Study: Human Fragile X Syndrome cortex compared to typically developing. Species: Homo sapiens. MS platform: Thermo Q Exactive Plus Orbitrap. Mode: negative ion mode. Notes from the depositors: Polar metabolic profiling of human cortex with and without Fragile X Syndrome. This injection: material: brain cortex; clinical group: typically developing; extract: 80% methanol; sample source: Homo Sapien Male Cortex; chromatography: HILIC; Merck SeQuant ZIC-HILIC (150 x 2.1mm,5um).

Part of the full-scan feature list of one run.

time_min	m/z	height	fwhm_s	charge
1.79	283.155	4.3e4	27	-
1.81	452.279	1.7e5	26	-
1.81	169.123	1.4e5	12	-
1.81	195.138	1.0e5	12	-
1.81	313.239	8.7e4	16	-
1.81	927.489	5.9e4	9	-
1.81	213.089	4.9e4	7	-
1.81	327.218	4.2e4	20	-
1.81	287.223	3.6e4	19	-
1.81	248.973	3.6e4	5	-
1.81	329.191	3.6e5	11	1
1.81	367.213	1.4e5	16	-
1.81	435.252	1.0e5	29	1
1.81	270.208	3.7e4	10	-
1.81	516.156	3.6e4	12	-
1.83	188.111	1.8e5	9	-
1.83	236.078	1.6e5	6	-
1.83	498.290	1.1e5	16	1
1.83	255.124	7.9e4	16	-
1.83	115.039	7.3e4	16	-
1.83	209.094	6.6e4	7	-
1.83	197.118	6.0e4	6	-
1.83	241.144	5.8e4	28	-
1.83	191.107	5.2e4	13	-
1.84	270.117	6.4e4	9	-
1.84	408.721	4.6e4	12	-
1.84	407.208	4.0e4	20	-
1.84	255.160	3.5e4	16	-
1.86	230.997	2.5e5	7	-
1.86	480.310	1.8e5	33	-
1.86	187.133	1.4e5	10	-
1.86	213.149	1.4e5	16	-
1.86	582.342	1.2e5	32	-
1.86	213.113	7.0e4	19	-
1.86	880.462	6.7e4	6	2
1.86	149.009	6.6e4	12	-
1.86	410.719	6.2e4	12	-
1.86	938.497	5.8e4	9	-
1.86	436.283	4.6e4	27	-
1.86	96.976	4.5e4	19	-
1.86	195.102	3.8e4	12	-
1.86	103.039	3.7e4	14	-
1.86	409.236	2.6e5	26	1
1.86	586.639	1.6e5	7	3
1.86	453.282	4.5e4	26	-
1.88	165.040	3.2e5	12	-
1.88	227.038	2.8e5	8	1
1.88	315.175	1.6e5	10	1
1.88	258.117	1.3e5	12	-
1.88	113.060	1.2e5	19	-
1.88	155.107	9.3e4	16	-
1.88	496.268	6.6e4	20	-
1.88	274.112	6.4e4	16	-
1.88	203.128	5.8e4	9	-
1.88	271.119	5.0e4	22	-
1.88	494.326	4.0e4	32	-
1.89	249.113	1.1e5	10	-
1.89	406.148	6.0e4	12	1
1.89	543.258	3.6e4	16	-
1.91	202.090	3.5e5	9	-
1.91	241.108	1.3e5	19	1
1.91	199.133	1.0e5	20	-
1.91	353.234	8.2e4	16	1
1.91	137.060	7.3e4	19	-
1.91	177.091	6.7e4	13	-
1.91	273.135	6.1e4	20	-
1.91	221.082	5.7e4	7	-
1.91	260.096	5.5e4	9	-
1.91	317.161	4.1e4	20	-
1.91	528.294	3.6e4	20	-
1.91	162.957	3.6e4	7	-
1.91	329.234	9.1e4	13	1
1.91	554.310	4.0e4	23	-
1.93	155.070	2.2e5	13	-
1.93	227.129	1.4e5	19	1
1.93	741.042	1.0e5	14	3
1.93	153.091	9.2e4	23	-
1.93	81.301	7.5e4	9	-
1.93	724.026	6.6e4	7	-
1.93	139.075	6.4e4	12	-
1.93	81.375	5.9e4	9	-
1.93	383.208	5.5e4	25	-
1.93	314.144	5.1e4	22	-
1.93	229.144	4.5e4	23	-
1.93	95.049	4.4e4	12	-
1.95	224.062	1.5e5	9	2
1.95	99.044	1.2e5	22	-
1.95	127.112	7.0e4	7	-
1.95	211.097	5.5e4	13	-
1.95	80.300	5.0e4	10	-
1.95	80.263	5.0e4	9	-
1.95	218.085	4.2e4	7	-
1.96	301.159	1.2e5	8	1
1.96	254.086	4.9e4	8	-
1.98	448.307	2.6e5	12	1
1.98	130.040	2.0e5	9	-
1.98	133.051	1.5e5	9	-
1.98	201.113	1.1e5	17	-
1.98	353.161	1.0e5	9	-
1.98	143.070	8.3e4	62	-
1.98	125.096	5.8e4	23	-
1.98	942.989	5.1e4	13	-
1.98	146.035	5.1e4	6	-
1.98	225.089	5.0e4	7	-
1.98	217.108	4.7e4	16	-
1.98	197.118	4.3e4	9	-
1.98	151.075	4.2e4	10	-
1.98	374.176	4.2e4	9	-
1.98	116.927	3.8e4	13	-
1.98	245.049	3.6e4	9	-
1.98	303.138	8.1e4	7	1
2.00	145.051	2.9e5	9	-
2.00	277.156	2.4e5	10	1
2.00	91.029	2.3e5	10	-
2.00	90.008	1.9e5	57	-
2.00	92.024	1.4e5	9	-
2.00	136.051	1.4e5	9	-
2.00	82.040	1.1e5	7	-
2.00	124.050	1.0e5	7	-
2.00	185.117	1.0e5	25	-
2.00	201.149	7.7e4	7	-
2.00	149.046	7.6e4	6	-
2.00	146.071	7.5e4	7	-
2.00	108.019	6.9e4	9	-
2.00	576.352	6.9e4	10	-
2.00	114.018	5.0e4	9	-
2.00	225.007	3.6e4	9	-
2.01	232.101	1.0e5	10	-
2.01	288.620	7.0e4	13	2
2.01	371.244	3.5e4	13	-
2.03	246.081	2.0e5	6	-
2.03	168.102	1.3e5	7	-
2.03	369.228	8.7e4	19	-
2.03	213.078	6.4e4	10	-
2.03	110.999	6.1e4	16	-
2.05	159.102	3.7e5	9	-
2.05	263.628	3.3e5	7	2
2.05	107.049	3.2e5	10	-
2.05	213.022	3.2e5	7	-
2.05	159.084	3.0e5	9	-
2.05	141.091	1.5e5	16	-
2.05	188.006	7.1e4	9	-
2.05	229.108	4.8e4	9	-
2.05	246.075	4.0e4	7	-
2.05	243.171	3.9e5	7	1
2.05	514.285	8.8e4	10	1
2.05	269.151	5.9e4	9	-
2.05	321.095	5.3e4	6	-
2.07	736.044	2.7e5	4	3
2.07	723.695	2.3e5	7	3
2.07	718.094	2.1e5	4	-
2.07	177.055	2.1e5	6	-
2.07	717.962	2.1e5	6	-
2.07	360.239	1.5e5	6	-
2.07	145.086	1.5e5	7	-
2.07	228.160	1.5e5	5	-
2.07	315.145	1.4e5	6	-
2.07	745.053	1.3e5	4	-
2.07	175.097	1.2e5	7	-
2.07	127.075	1.1e5	12	-
2.07	287.150	9.3e4	6	-
2.07	216.124	9.3e4	4	-
2.07	301.121	8.4e4	6	-
2.07	285.171	7.7e4	6	-
2.07	225.113	7.6e4	6	-
2.07	279.081	7.5e4	6	-
2.07	215.110	5.9e4	6	-
2.07	250.109	5.9e4	7	-
2.07	257.103	5.2e4	7	-
2.07	383.173	5.1e4	6	-
2.07	276.128	4.9e4	7	-
2.07	471.245	4.2e4	6	-
2.07	258.081	3.8e4	4	-
2.07	312.128	3.7e4	27	-
2.07	286.076	3.7e4	6	-
2.07	384.149	3.6e4	10	-
2.08	290.088	3.6e5	5	1
2.08	632.048	3.1e5	3	2
2.08	631.797	2.2e5	4	2
2.08	625.039	2.1e5	4	2
2.08	699.006	1.9e5	4	3
2.08	624.788	1.8e5	4	2
2.08	261.128	1.7e5	4	-
2.08	581.185	1.7e5	5	1
2.08	263.140	1.4e5	6	-
2.08	272.096	1.1e5	6	1
2.08	431.229	1.0e5	6	-
2.08	528.264	8.9e4	6	1
2.08	538.018	7.2e4	6	-
2.08	330.138	6.9e4	9	-
2.08	257.139	5.6e4	23	-
2.08	330.204	5.2e4	7	-
2.08	399.203	4.8e4	7	-
2.08	550.285	4.2e4	4	3
2.08	330.175	4.0e4	4	-
2.08	423.203	4.0e4	13	-
2.08	329.161	3.9e4	20	-
2.08	297.135	3.9e4	25	-
2.08	316.167	3.8e4	7	-
2.08	486.257	3.8e4	6	-
2.08	470.222	3.6e4	7	-
2.10	622.047	3.9e5	4	-
2.10	123.044	3.2e5	22	-
2.10	214.054	3.1e5	6	-
2.10	214.144	2.9e5	4	-
2.10	615.039	2.6e5	3	-
2.10	157.086	2.5e5	10	-
2.10	211.061	2.5e5	4	-
2.10	79.818	2.3e5	6	-
2.10	805.382	2.3e5	4	3
2.10	170.064	2.2e5	6	-
2.10	78.743	2.1e5	6	-
2.10	206.082	2.1e5	6	-
2.10	714.355	2.0e5	6	-
2.10	108.020	1.9e5	4	-
2.10	207.012	1.8e5	6	-
2.10	255.135	1.8e5	6	-
2.10	243.135	1.7e5	4	-
2.10	828.729	1.7e5	4	3
2.10	238.128	1.6e5	6	-
2.10	464.302	1.5e5	5	1
2.10	273.128	1.5e5	4	-
2.10	189.113	1.5e5	6	-
2.10	149.060	1.4e5	7	-
2.10	385.224	1.4e5	6	1
2.10	216.070	1.3e5	7	-
2.10	558.261	1.2e5	3	-
2.10	183.102	1.2e5	9	-
2.10	152.053	1.2e5	6	-
2.10	637.973	1.1e5	3	3
2.10	138.055	1.1e5	12	-
2.10	199.097	1.0e5	20	-
2.10	607.539	9.8e4	3	-
2.10	628.804	9.7e4	3	-
2.10	120.011	8.8e4	9	-
2.10	245.139	8.8e4	5	-
2.10	185.027	8.7e4	7	-
2.10	607.289	8.6e4	3	2
2.10	249.125	8.4e4	3	-
2.10	558.010	7.9e4	3	2
2.10	427.219	7.6e4	4	-
2.10	328.123	7.6e4	6	1
2.10	417.214	7.2e4	4	-
2.10	215.092	6.7e4	7	-
2.10	299.150	6.5e4	7	-
2.10	259.119	6.3e4	15	-
2.10	205.108	6.3e4	6	-
2.10	133.065	6.2e4	13	-
2.10	203.093	6.2e4	44	-
2.10	169.086	6.1e4	32	-
2.10	603.532	6.1e4	4	-
2.10	972.484	5.9e4	6	-
2.10	485.486	5.3e4	3	-
2.10	288.091	5.0e4	6	-
2.10	369.156	5.0e4	6	-
2.10	227.092	5.0e4	6	-
2.10	546.852	4.8e4	4	-
2.10	231.124	4.6e4	4	-
2.10	401.219	4.6e4	7	-
2.10	315.182	4.5e4	4	-
2.10	608.286	4.3e4	3	-
2.10	613.783	4.2e4	3	-
2.10	289.130	4.0e4	6	-
2.10	332.154	3.9e4	7	-
2.10	403.198	3.8e4	6	-
2.10	441.214	3.8e4	4	-
2.10	649.340	3.5e4	6	-
2.10	241.119	3.7e5	6	1
2.10	261.134	2.7e5	4	-
2.10	647.317	2.1e5	6	3
2.10	227.140	1.8e5	4	-
2.10	618.050	1.7e5	5	2
2.10	617.800	1.7e5	3	1
2.10	383.193	9.9e4	4	-
2.10	343.026	9.4e4	4	-
2.10	339.166	7.8e4	4	-
2.10	247.112	7.4e4	9	-
2.10	344.117	7.3e4	6	-
2.10	555.316	5.7e4	7	-
2.10	538.269	5.7e4	4	-
2.10	301.166	5.4e4	8	-
2.10	523.241	5.1e4	4	-
2.10	555.254	4.9e4	3	-
2.10	361.223	4.9e4	6	-
2.10	525.271	4.8e4	6	-
2.10	539.251	4.8e4	6	-
2.10	479.301	4.8e4	7	-
2.10	551.219	4.6e4	4	-
2.10	232.065	4.4e4	6	-
2.10	243.160	4.4e4	7	-
2.10	291.145	4.3e4	6	-
2.10	602.288	4.2e4	6	-
2.10	610.288	4.2e4	4	-
2.10	485.236	4.1e4	6	-
2.10	306.077	4.0e4	8	-
2.10	309.102	3.8e4	4	-
2.10	303.146	3.6e4	7	-
2.10	415.198	3.6e4	7	-
2.10	486.217	3.6e4	6	-
2.12	79.781	1.5e5	9	-
2.12	79.744	1.3e5	7	-
2.12	275.104	1.0e5	6	-
2.12	359.111	1.0e5	6	1
2.12	432.181	7.0e4	6	1
2.12	302.143	4.9e4	4	-
2.13	484.278	9.3e4	8	1
2.13	541.266	7.9e4	12	1
2.13	570.169	7.0e4	8	1
2.13	293.151	6.4e4	19	-
2.13	379.777	5.4e4	10	-
2.13	460.177	4.3e4	7	-
2.15	118.903	3.1e5	13	-
2.15	116.906	2.8e5	16	-
2.15	140.107	1.0e5	12	-
2.15	122.096	3.9e4	10	-
2.15	201.077	3.9e4	9	-
2.17	131.035	1.2e5	4	-
2.17	120.900	1.0e5	22	-
2.17	215.140	5.3e4	19	-
2.17	570.670	4.0e4	8	2
2.17	123.901	4.0e4	33	-
2.17	220.178	3.8e4	24	-
2.24	114.055	2.5e5	67	-
2.24	149.046	4.7e4	13	-
2.27	91.029	1.6e5	10	-
2.27	99.019	3.9e4	10	-
2.29	76.969	3.7e5	6	-
2.29	213.963	3.7e5	15	1
2.29	199.006	3.5e5	20	1
2.29	203.001	1.4e5	16	-
2.29	160.043	6.8e4	38	-
2.29	103.502	4.1e4	9	-
2.32	116.071	2.8e5	65	-
2.32	772.935	3.6e4	20	-
2.34	134.006	2.3e5	16	-
2.34	131.070	2.0e5	15	-
2.34	228.053	9.8e4	16	1
2.34	103.557	3.8e4	4	-
2.37	91.029	1.6e5	6	-
2.37	131.035	1.5e5	4	-
2.37	196.010	1.3e5	17	-
2.39	76.969	3.7e5	6	-
2.39	138.019	6.2e4	33	-
2.39	180.033	4.4e4	22	-
2.39	229.045	3.8e4	17	-
2.39	101.944	3.6e4	7	-
2.44	263.104	3.5e5	62	1
2.44	131.070	2.4e5	9	-
2.44	172.062	6.5e4	4	-
2.44	127.050	6.2e4	45	-
2.44	114.018	5.7e4	9	-
2.44	183.067	4.7e4	6	-
2.44	151.039	4.7e4	28	-
2.44	156.066	4.4e4	62	-
2.46	148.043	1.6e5	56	-
2.46	202.054	1.3e5	54	-
2.46	732.032	5.6e4	7	-
2.49	134.006	2.1e5	7	1
2.49	150.055	1.7e5	17	-
2.49	91.021	1.7e5	22	-
2.49	74.989	3.9e4	67	-
2.51	131.035	2.0e5	10	-
2.51	142.050	1.6e5	36	-
2.51	160.051	7.2e4	9	-
2.51	934.006	4.6e4	23	-
2.51	174.077	4.3e4	7	-
2.51	103.501	3.5e4	7	-
2.53	101.060	2.3e5	17	-
2.53	116.070	2.2e5	6	-
2.53	129.091	1.7e5	145	-
2.56	103.557	3.7e4	12	-
2.58	131.070	2.4e5	25	1
2.58	135.944	4.6e4	90	-
2.58	93.016	4.0e4	169	-
2.61	144.110	3.5e4	28	-
2.63	135.055	5.2e4	7	-
2.63	183.067	4.6e4	19	-
2.63	165.077	4.1e4	23	-
2.68	380.147	1.2e5	77	-
2.73	90.008	2.2e5	20	-
2.73	91.029	1.6e5	10	-
2.73	210.078	5.0e4	12	-
2.73	108.038	3.6e4	14	-
2.75	83.024	3.7e5	6	-
2.75	148.039	5.3e4	17	-
2.78	121.028	3.4e5	29	-
2.78	101.060	2.7e5	16	-
2.78	117.054	2.0e5	7	-
2.83	188.986	8.0e4	12	-
2.85	162.066	8.6e4	9	-
2.85	198.078	6.9e4	9	-
2.85	158.081	6.3e4	61	-
2.85	172.062	5.2e4	7	-
2.85	168.049	4.9e4	171	-
2.85	173.046	4.6e4	7	-
2.85	96.008	4.5e4	51	-
2.85	202.073	4.5e4	7	-
2.85	200.094	4.1e4	7	-
2.85	133.059	3.9e4	7	-
2.85	212.094	3.8e4	14	-
